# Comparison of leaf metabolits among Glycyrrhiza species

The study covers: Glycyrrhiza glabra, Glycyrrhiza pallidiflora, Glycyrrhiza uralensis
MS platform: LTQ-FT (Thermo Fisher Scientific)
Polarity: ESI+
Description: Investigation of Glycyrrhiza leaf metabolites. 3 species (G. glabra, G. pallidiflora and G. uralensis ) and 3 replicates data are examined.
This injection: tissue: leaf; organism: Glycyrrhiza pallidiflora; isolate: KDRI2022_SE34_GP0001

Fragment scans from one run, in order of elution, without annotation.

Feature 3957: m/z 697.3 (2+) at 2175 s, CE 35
329.2:6.7 395.1:6.5 396.3:4.6 401.3:4.2 431.3:6.5 433.2:4.4 449.1:17.5 464.9:5.6 467.0:4.2 469.2:13.1 486.8:4.5 491.5:6.5 497.2:5.1 515.6:4.2 517.4:16.3 521.3:6.6 535.3:19.0 545.1:5.7 549.4:6.0 558.3:5.0 561.0:5.1 566.3:4.9 571.4:4.5 603.4:4.2 607.5:4.9 609.3:6.8 611.1:6.4 635.3:14.3 637.2:10.7 649.3:5.9 653.4:62.2 661.1:14.2 665.3:17.3 667.2:5.7 679.3:100.0 680.5:6.3

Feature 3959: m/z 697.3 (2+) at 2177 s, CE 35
379.2:3.6 409.3:4.3 413.4:3.6 431.4:4.3 448.4:4.3 449.2:16.6 464.2:3.9 469.2:5.1 479.2:7.1 491.2:5.9 497.2:9.7 498.9:3.7 516.8:6.4 521.1:4.2 526.7:3.8 528.2:3.7 535.3:22.9 540.3:4.9 566.2:4.6 575.3:3.6 577.2:7.5 609.3:5.3 611.3:3.7 623.1:3.8 634.0:5.1 635.5:12.2 652.6:8.5 653.4:50.7 654.6:3.5 655.5:5.5 661.4:12.0 665.0:16.7 667.5:4.4 678.4:8.7 679.3:100.0 680.4:6.2

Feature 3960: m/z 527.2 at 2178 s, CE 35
441.3:4.4 465.3:8.5 483.4:46.1 509.3:100.0

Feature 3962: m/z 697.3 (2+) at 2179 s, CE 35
239.4:4.7 267.1:4.7 383.3:4.3 431.4:10.8 449.1:14.2 469.3:7.8 473.2:4.3 479.2:4.9 497.4:8.5 499.3:9.1 517.2:12.3 519.4:4.6 521.2:7.9 535.2:19.7 543.0:8.8 549.4:4.7 553.1:11.1 557.3:4.7 585.3:7.0 593.3:4.1 607.2:5.8 610.8:4.0 611.6:5.6 621.2:5.9 635.3:9.0 646.8:4.9 653.3:49.3 654.2:4.2 661.3:8.4 662.3:5.3 665.2:7.2 666.5:10.4 675.2:5.2 678.3:4.7 679.4:100.0 680.6:4.9

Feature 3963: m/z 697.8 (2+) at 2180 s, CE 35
315.2:6.4 365.1:5.3 405.6:6.7 431.2:9.2 441.0:5.2 443.3:5.3 449.1:19.6 469.2:4.8 492.2:11.2 500.5:5.6 501.4:7.2 504.2:5.0 508.6:6.2 517.4:13.8 518.6:6.8 535.2:33.3 536.3:12.1 542.2:7.0 618.1:7.1 631.4:5.0 635.3:13.8 636.3:10.0 637.3:8.9 638.1:6.2 649.1:11.0 653.3:72.9 654.4:33.2 661.4:7.8 662.4:5.8 665.3:28.0 667.2:9.9 667.9:5.5 678.7:8.4 679.3:100.0 680.3:48.1 681.4:19.6

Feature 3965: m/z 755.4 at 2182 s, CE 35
325.2:2.4 391.2:2.1 489.4:6.1 495.0:3.0 507.3:4.8 513.1:10.9 531.1:23.5 549.1:15.4 555.1:11.6 575.4:8.1 579.1:2.9 593.3:3.6 597.2:11.0 617.0:2.2 669.3:4.2 683.0:7.2 693.3:3.9 701.0:24.6 711.3:37.4 719.1:100.0 723.3:2.0 736.5:8.9 737.1:88.6

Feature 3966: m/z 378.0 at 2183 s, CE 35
310.0:100.0

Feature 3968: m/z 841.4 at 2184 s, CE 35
409.4:3.3 449.4:15.4 466.8:7.8 467.4:16.3 484.3:5.8 485.5:6.4 501.4:5.9 529.3:3.2 531.4:5.5 533.2:4.0 557.4:13.6 573.3:3.1 575.3:64.3 577.4:5.1 581.3:3.4 593.1:10.5 601.2:9.6 615.3:12.2 624.8:3.5 625.4:6.1 635.2:3.7 642.2:5.9 643.2:8.6 660.6:5.6 661.3:4.8 679.1:26.0 753.4:18.5 755.4:9.5 779.4:25.2 781.1:5.0 796.6:11.6 797.4:66.1 809.4:5.7 811.5:3.4 822.7:18.1 823.4:100.0

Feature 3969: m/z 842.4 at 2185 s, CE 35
449.2:11.8 450.2:6.8 467.3:17.9 468.2:29.0 485.2:7.1 556.4:10.9 557.3:61.2 558.3:14.4 573.4:6.1 574.9:7.8 576.3:66.1 594.3:13.6 601.4:7.8 602.2:10.8 616.4:5.9 625.3:6.5 626.2:11.3 635.5:6.7 644.2:10.1 661.7:7.0 662.5:7.0 679.5:8.7 680.4:21.0 732.5:6.7 754.5:29.6 780.3:41.4 781.7:13.9 782.4:8.4 797.4:13.5 798.3:75.2 799.1:8.7 801.9:8.2 820.6:10.2 824.2:100.0 825.4:18.3 827.9:6.6

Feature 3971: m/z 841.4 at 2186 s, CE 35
287.0:3.9 409.2:7.6 431.4:4.0 449.4:36.7 466.6:10.1 467.2:47.8 483.3:5.6 484.3:17.8 485.2:21.3 501.3:4.7 502.4:14.3 531.4:11.9 557.2:11.0 574.2:4.3 575.4:77.0 591.2:4.0 593.3:5.0 601.2:4.2 607.2:6.1 615.3:5.0 617.2:4.9 625.2:22.5 641.5:4.0 642.4:13.1 643.2:19.8 660.1:5.7 660.9:3.9 678.2:5.6 679.3:16.8 753.5:11.3 755.3:7.5 779.4:12.8 796.5:8.2 797.4:54.2 809.2:5.5 823.2:100.0

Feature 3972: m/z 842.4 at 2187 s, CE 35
422.4:8.4 437.5:6.7 449.4:16.5 450.3:28.3 467.4:17.9 468.3:32.7 485.1:15.7 486.1:9.5 531.3:8.1 532.4:13.3 550.7:6.4 557.3:35.5 558.3:5.7 575.3:15.7 576.4:57.7 594.4:10.9 602.2:7.9 616.3:9.6 618.2:7.6 625.2:10.7 626.3:30.9 643.2:6.1 644.3:23.7 662.0:9.7 679.7:8.9 680.4:9.6 681.2:5.6 752.3:5.6 754.6:12.4 756.5:16.9 780.5:25.8 783.5:11.5 797.8:39.0 798.5:50.7 824.2:100.0 824.9:21.0

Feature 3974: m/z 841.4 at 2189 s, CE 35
395.3:4.8 409.3:16.1 419.3:4.9 421.4:8.0 431.2:11.4 437.2:15.0 449.2:83.5 467.2:100.0 483.2:5.4 484.4:20.0 485.3:31.9 502.3:7.5 531.4:5.8 557.3:21.2 575.3:58.7 593.4:11.4 601.3:5.2 607.2:5.2 625.1:51.4 642.5:20.3 643.2:25.8 660.9:18.5 665.5:5.4 678.4:7.8 679.4:18.1 753.4:17.5 755.4:8.7 767.2:5.1 778.6:6.0 779.3:18.2 796.4:15.8 797.3:50.7 804.8:6.3 809.5:5.5 822.6:33.5 823.3:71.6

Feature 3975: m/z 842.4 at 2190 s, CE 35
449.2:7.4 450.3:5.4 467.3:9.8 468.3:12.3 531.8:4.3 534.3:4.4 549.5:4.3 557.1:11.3 558.2:7.5 575.2:9.1 576.3:32.8 594.4:9.3 595.6:4.3 602.2:4.2 626.4:12.8 644.2:5.8 662.7:4.4 666.3:4.5 679.4:8.0 680.3:30.8 681.4:6.8 690.5:5.2 695.4:4.2 724.1:5.8 743.1:4.2 754.3:14.6 755.9:4.1 756.5:5.4 760.1:4.2 780.4:21.6 798.3:85.9 807.5:4.0 810.3:12.0 822.6:7.0 824.3:100.0 825.3:4.1

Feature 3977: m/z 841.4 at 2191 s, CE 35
409.3:5.0 431.3:6.5 437.2:18.2 439.1:4.6 449.3:53.4 467.2:71.3 484.5:13.2 485.3:20.5 531.3:11.0 557.2:16.9 575.2:89.7 577.3:4.8 592.5:4.2 593.4:14.7 601.4:5.5 615.4:9.7 625.3:37.7 642.4:10.1 643.3:25.4 660.4:8.6 661.3:7.6 665.4:6.3 678.6:8.3 679.3:18.1 737.3:4.7 753.3:24.6 755.3:18.1 778.6:13.5 779.3:34.8 796.6:18.3 797.5:69.6 804.9:8.2 808.4:6.2 809.2:13.4 822.5:24.9 823.3:100.0

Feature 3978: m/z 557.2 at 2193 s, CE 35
377.2:9.4 395.2:100.0 513.3:5.2 539.2:3.3

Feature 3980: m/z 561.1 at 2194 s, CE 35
313.1:100.0

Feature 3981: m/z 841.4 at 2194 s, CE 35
409.4:4.2 421.3:3.6 429.1:5.4 449.4:16.3 467.3:23.1 485.2:11.7 531.3:10.8 539.1:3.7 557.4:14.4 575.3:61.5 593.3:9.3 601.3:17.1 615.4:11.8 625.2:15.3 629.3:5.5 643.4:6.3 661.4:11.5 679.3:22.1 687.1:4.7 689.3:4.1 702.9:3.6 711.3:4.1 735.3:4.8 753.4:31.6 755.3:11.9 759.6:5.4 779.3:39.6 781.3:8.5 795.3:3.7 796.8:15.9 797.5:62.3 805.2:3.8 808.2:5.6 809.4:11.2 822.7:18.4 823.4:100.0

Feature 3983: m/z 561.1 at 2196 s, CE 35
313.1:100.0

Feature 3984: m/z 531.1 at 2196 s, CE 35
283.1:100.0

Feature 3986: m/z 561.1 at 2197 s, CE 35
313.1:100.0

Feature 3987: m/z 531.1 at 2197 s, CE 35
283.1:100.0

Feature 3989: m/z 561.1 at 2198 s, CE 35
313.1:100.0

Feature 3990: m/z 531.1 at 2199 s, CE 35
283.1:100.0

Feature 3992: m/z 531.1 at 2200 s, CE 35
283.1:100.0

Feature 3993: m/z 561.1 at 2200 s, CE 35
313.1:100.0

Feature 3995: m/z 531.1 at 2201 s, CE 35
283.1:100.0

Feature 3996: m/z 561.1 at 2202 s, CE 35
313.1:100.0 317.2:2.1 453.2:27.1 516.2:2.4 517.3:10.8 543.2:2.7

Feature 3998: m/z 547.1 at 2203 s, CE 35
299.1:100.0

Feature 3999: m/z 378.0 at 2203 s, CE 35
310.0:100.0

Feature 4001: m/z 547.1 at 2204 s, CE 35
299.1:100.0
